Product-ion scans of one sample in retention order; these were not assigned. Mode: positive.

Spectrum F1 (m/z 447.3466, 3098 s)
<x>85.071 99.061 141.067 149.072 167.065 289.078 289.912 307.150 429.396 431.133</x>
<intensity>11 12 63 5 1 100 1 29 1 1</intensity>

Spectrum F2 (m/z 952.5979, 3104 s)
<x>283.050 302.891 387.265 409.229 492.284 527.224 603.679 632.614 643.392 647.210 662.330 666.997 690.663 691.698 692.522 693.702 696.172 710.233 758.703 766.534 790.669 806.685 820.387 823.229 855.858 867.502 875.620 878.565 892.813 894.831 901.568 909.649 922.971 934.667 935.757 952.609</x>
<intensity>20 19 9 9 9 6 12 7 7 7 9 6 7 16 100 22 9 10 24 9 10 9 10 9 16 24 8 9 19 8 12 7 11 29 16 68</intensity>

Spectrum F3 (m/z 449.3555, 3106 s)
<x>239.202 312.158 314.243 367.261 386.876 389.418 413.701 430.307 431.683</x>
<intensity>21 29 29 58 32 45 35 37 100</intensity>

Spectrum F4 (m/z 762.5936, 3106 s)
<x>104.107 120.966 125.000 164.008 184.073 185.077 186.077 187.081 313.273 621.485</x>
<intensity>1 3 6 3 100 15 11 2 1 2</intensity>

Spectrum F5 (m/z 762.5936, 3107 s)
<x>163.998 184.002 185.035 186.064 187.064 415.679 498.575 506.447 577.518 599.636 603.566 621.532 622.512 631.382 639.596 640.615 664.038 664.695 665.447 703.642 704.638 719.527 720.579 721.258 727.036 744.628 745.580</x>
<intensity>1 83 15 15 2 1 1 4 14 3 1 100 15 1 7 2 2 2 3 8 1 87 18 1 2 13 2</intensity>

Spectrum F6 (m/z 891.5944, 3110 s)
<x>283.006 284.221 284.945 305.057 432.196 502.337 504.439 514.499 541.550 565.320 583.579 594.436 605.616 608.175 609.511 610.163 631.814 691.437 745.840 776.641 791.527 793.735 804.665 806.585 820.611 825.518 827.351 831.736 832.589 833.245 833.878 835.522 848.111 873.540 874.534 875.223</x>
<intensity>16 11 18 15 7 31 11 8 13 39 35 24 16 19 38 18 19 20 33 37 21 8 26 10 8 22 18 40 81 24 28 13 87 100 50 9</intensity>

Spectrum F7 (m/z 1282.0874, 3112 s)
<x>565.390 573.153 601.341 603.616 631.046 665.527 673.150 674.561 701.173 717.272 731.750 758.702 801.193 849.501 917.608 994.755 1000.022 1005.877 1015.761 1025.640 1026.787 1096.864 1104.543 1110.038 1122.294 1143.785 1194.688 1197.789 1202.450 1251.112 1253.666 1257.596 1259.224 1263.997 1265.164 1266.132</x>
<intensity>1 8 7 2 1 3 47 3 62 2 2 12 22 3 2 2 2 1 2 3 3 2 3 3 3 3 2 2 1 4 2 2 4 7 100 2</intensity>

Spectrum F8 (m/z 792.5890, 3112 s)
<x>184.047 264.233 372.270 484.973 502.370 506.696 524.102 526.367 546.436 609.564 612.664 614.751 617.813 630.784 694.662 705.544 733.592 769.356 774.211</x>
<intensity>100 1 2 2 2 1 6 4 1 4 8 2 2 4 21 3 9 3 4</intensity>

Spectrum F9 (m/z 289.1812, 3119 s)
<x>96.997 147.096 148.933 153.122 160.021 186.219 199.104 205.237 211.252 218.202 219.215 226.859 233.037 247.104 253.199 253.888 261.167 271.150 272.265</x>
<intensity>8 4 14 9 7 8 14 18 15 6 18 9 11 26 15 6 14 100 27</intensity>

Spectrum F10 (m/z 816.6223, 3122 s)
<x>184.048 185.056 279.346 339.205 382.443 403.137 426.068 478.325 488.405 502.364 507.611 524.575 533.444 534.192 561.437 576.580 597.135 629.660 631.829 633.540 668.925 675.680 683.643 684.554 697.412 717.215 718.544 728.495 756.080 757.673 758.519 774.101 787.581 798.703 799.807</x>
<intensity>69 9 3 3 3 2 3 4 7 5 2 10 4 8 2 6 4 9 19 11 4 33 2 3 5 12 20 3 11 100 3 16 16 22 7</intensity>

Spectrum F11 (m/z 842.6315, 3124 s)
<x>184.083 269.307 476.371 508.319 536.542 556.402 560.393 562.266 572.005 578.573 580.680 585.776 657.695 671.890 675.436 688.295 697.574 702.035 755.641 760.809 782.675 783.559 796.248 800.190 806.662 810.689 814.311 819.479 824.590 828.632</x>
<intensity>100 2 1 1 1 2 5 1 1 2 1 2 2 1 1 1 1 2 4 1 3 14 1 1 3 4 2 1 5 1</intensity>

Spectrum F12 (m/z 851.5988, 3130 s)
<x>117.053 184.073 185.078 329.173 465.257 615.847 619.560 655.054 666.461 753.568 777.699 847.427</x>
<intensity>5 100 9 8 6 6 7 7 13 51 6 6</intensity>

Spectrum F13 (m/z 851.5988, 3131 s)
<x>243.055 306.949 345.180 389.265 391.105 443.256 464.220 504.330 546.243 558.088 566.302 568.253 569.218 569.953 595.452 623.523 625.339 666.557 668.706 688.366 713.954 727.943 728.720 736.861 753.723 764.552 766.739 781.589 791.709 792.652 793.786 806.695 808.455 810.420 815.580 833.545</x>
<intensity>6 5 7 6 9 5 7 6 13 8 7 21 10 13 11 5 7 6 20 6 8 12 19 13 100 15 8 6 8 66 6 7 11 7 9 53</intensity>

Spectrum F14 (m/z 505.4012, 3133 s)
<x>167.923 223.157 253.256 269.156 287.337 307.359 313.260 343.112 351.381 357.120 362.298 377.980 379.460 381.110 385.274 393.446 397.418 408.440 412.105 417.260 434.445 439.439 445.482 447.393 448.935 459.667 462.447 469.516 477.256 487.519 488.470 489.126</x>
<intensity>2 7 4 4 7 5 4 5 4 10 2 5 5 3 11 7 6 3 5 4 6 5 4 9 6 5 17 20 5 100 5 2</intensity>

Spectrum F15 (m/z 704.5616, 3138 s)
<x>184.125 244.009 346.166 357.919 380.240 435.275 526.538 546.777 576.444 581.676 607.561 687.416 688.444 690.850</x>
<intensity>100 3 1 3 3 1 7 3 6 11 1 9 7 5</intensity>

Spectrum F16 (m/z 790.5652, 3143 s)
<x>184.039 184.910 480.470 504.462 550.381 604.622 605.612 647.546 648.770 649.588 650.551 667.731 692.559 730.959 731.578 746.665 747.592 772.830</x>
<intensity>100 2 3 1 15 1 73 2 7 76 1 2 16 1 7 5 39 2</intensity>

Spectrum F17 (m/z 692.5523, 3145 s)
<x>183.982 185.036 186.061 450.324 451.453 452.298 463.425 481.474 505.658 545.525 636.331 674.541 675.481</x>
<intensity>100 28 11 2 5 4 1 2 1 1 3 4 2</intensity>

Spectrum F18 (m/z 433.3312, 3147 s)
<x>98.984 100.988 149.023 208.953 210.950 212.946 318.922 320.919 322.915</x>
<intensity>100 2 5 26 33 3 1 6 5</intensity>

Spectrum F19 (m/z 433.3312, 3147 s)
<x>127.009 141.064 208.904 209.824 293.204 318.862 319.919 320.930 322.239 322.989 324.026 343.132 344.960 397.450 415.415 416.233 433.326</x>
<intensity>10 20 16 6 11 11 9 93 16 100 23 8 5 5 46 4 92</intensity>

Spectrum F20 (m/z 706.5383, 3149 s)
<x>184.022 184.975 186.050 583.655 647.557 688.669 689.628</x>
<intensity>100 15 2 1 1 1 2</intensity>

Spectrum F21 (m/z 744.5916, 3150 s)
<x>183.981 184.929 380.428 445.380 478.259 480.473 504.422 505.362 539.142 560.632 575.973 601.740 602.715 603.583 604.592 605.390 615.872 619.673 621.640 625.583 647.507 664.709 673.724 684.508 685.556 701.482 726.023 726.751 738.213</x>
<intensity>100 3 1 1 2 2 3 2 2 1 2 4 7 76 3 1 2 1 3 1 3 1 1 12 19 9 4 4 2</intensity>

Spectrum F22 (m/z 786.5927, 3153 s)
<x>183.984 184.999 186.039 504.426 522.461 524.410 786.597</x>
<intensity>100 25 9 2 2 2 14</intensity>

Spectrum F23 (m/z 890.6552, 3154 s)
<x>385.195 488.521 502.258 504.678 534.474 593.499 606.283 607.214 608.323 621.378 648.619 665.689 695.725 706.286 707.563 743.625 745.554 746.741 761.613 767.275 784.696 790.640 792.769 795.600 803.640 806.283 808.993 827.602 830.583 831.640 832.503 835.507 849.314 860.629 871.664 872.739</x>
<intensity>5 5 3 6 3 3 7 3 9 3 4 4 3 4 36 4 3 5 3 5 6 3 3 5 19 3 21 9 12 100 7 5 3 5 14 37</intensity>

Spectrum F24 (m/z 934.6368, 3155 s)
<x>283.263 323.990 368.966 409.341 467.227 502.529 566.330 628.466 630.441 650.336 653.731 662.344 674.556 692.694 743.383 746.595 751.478 754.807 755.869 780.537 781.497 785.689 810.656 845.779 847.648 848.702 858.963 874.644 875.851 877.676 878.630 879.471 916.067 916.833 917.907 920.899</x>
<intensity>16 11 17 12 15 11 13 19 14 27 11 13 17 33 11 17 22 26 14 12 14 10 34 15 34 18 18 21 100 15 58 89 28 75 31 16</intensity>

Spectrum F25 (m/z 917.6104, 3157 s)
<x>243.182 287.032 311.306 341.360 418.457 478.444 491.511 503.696 591.904 613.274 619.781 627.629 657.695 675.821 717.596 769.885 776.908 781.743 785.749 796.294 813.649 814.842 819.647 830.663 834.891 856.498 857.659 858.648 859.800 864.656 871.816 882.492 899.062 899.752 900.484 908.681</x>
<intensity>11 10 13 20 14 14 13 13 14 13 15 10 53 15 14 17 14 13 10 15 25 12 27 45 13 10 42 50 23 10 17 42 18 100 36 26</intensity>

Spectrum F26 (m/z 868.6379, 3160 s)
<x>184.081 207.982 262.064 305.934 464.484 490.439 504.454 505.405 508.316 560.290 563.552 570.560 584.328 586.280 600.245 602.585 612.343 626.446 628.530 661.728 683.868 685.415 707.570 718.328 727.914 754.884 766.627 770.797 781.630 783.622 791.508 808.642 809.707 818.567 823.108 850.584</x>
<intensity>100 12 9 88 11 13 34 13 10 9 9 9 42 19 10 10 17 11 13 30 25 10 9 10 9 12 19 21 46 26 15 75 47 14 14 77</intensity>

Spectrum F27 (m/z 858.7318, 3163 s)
<x>183.997 207.922 310.143 450.467 478.059 499.444 502.564 504.543 522.393 528.306 530.399 559.246 564.817 576.409 592.668 602.681 603.905 617.806 623.568 651.553 673.709 674.771 675.513 686.424 691.534 712.812 735.645 760.591 771.647 798.554 799.571 800.417 805.596 822.634 840.555 841.671</x>
<intensity>100 6 5 6 6 4 7 14 7 4 11 8 5 8 5 5 8 4 6 7 22 10 19 7 6 5 4 13 93 26 48 31 5 7 13 14</intensity>

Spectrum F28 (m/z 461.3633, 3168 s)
<x>83.046 99.074 117.025 129.973 147.058 155.180 163.123 191.134 239.074 240.139 287.704 289.149 302.263 303.169 307.229 321.236 322.186 325.377 333.250 335.303 347.307 355.280 400.818 402.288 403.375 411.447 412.718 417.353 418.131 419.251 420.386 425.653 434.004 443.469 444.292 445.036</x>
<intensity>5 23 3 4 4 58 2 6 6 2 2 100 9 95 23 34 2 6 2 3 5 3 8 7 7 4 2 7 3 16 3 5 8 23 11 7</intensity>

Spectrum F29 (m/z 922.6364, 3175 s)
<x>287.192 321.988 375.037 491.256 503.484 546.234 551.250 562.418 602.444 617.710 624.488 641.302 669.759 712.704 724.379 728.512 737.748 738.813 739.741 749.911 750.653 760.657 764.841 768.689 782.524 788.307 802.606 820.617 824.901 834.371 863.164 863.939 864.736 870.445 904.888 905.806</x>
<intensity>31 36 17 14 13 17 15 18 14 15 13 12 16 18 12 29 15 17 19 14 20 13 12 14 50 20 15 31 12 22 87 78 38 14 100 20</intensity>

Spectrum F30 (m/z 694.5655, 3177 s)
<x>104.107 125.000 184.073 185.077 186.078 694.561</x>
<intensity>1 2 100 28 12 1</intensity>

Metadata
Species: Homo sapiens
Mass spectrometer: LTQ Orbitrap Velos
Preparation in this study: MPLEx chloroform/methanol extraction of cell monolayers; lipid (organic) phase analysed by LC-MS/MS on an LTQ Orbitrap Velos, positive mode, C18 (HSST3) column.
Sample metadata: method: lipidomics LC-MS/MS, positive mode, C18 column, LTQ Orbitrap Velos; time: 0 h; extract: MPLEx chloroform/methanol, organic phase (lipids); treatment: mock infection; strain: Calu-3; material: cultured lung cells, lipid extract
Study: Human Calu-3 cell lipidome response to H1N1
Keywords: omics, lipidomics, H7N9
Repository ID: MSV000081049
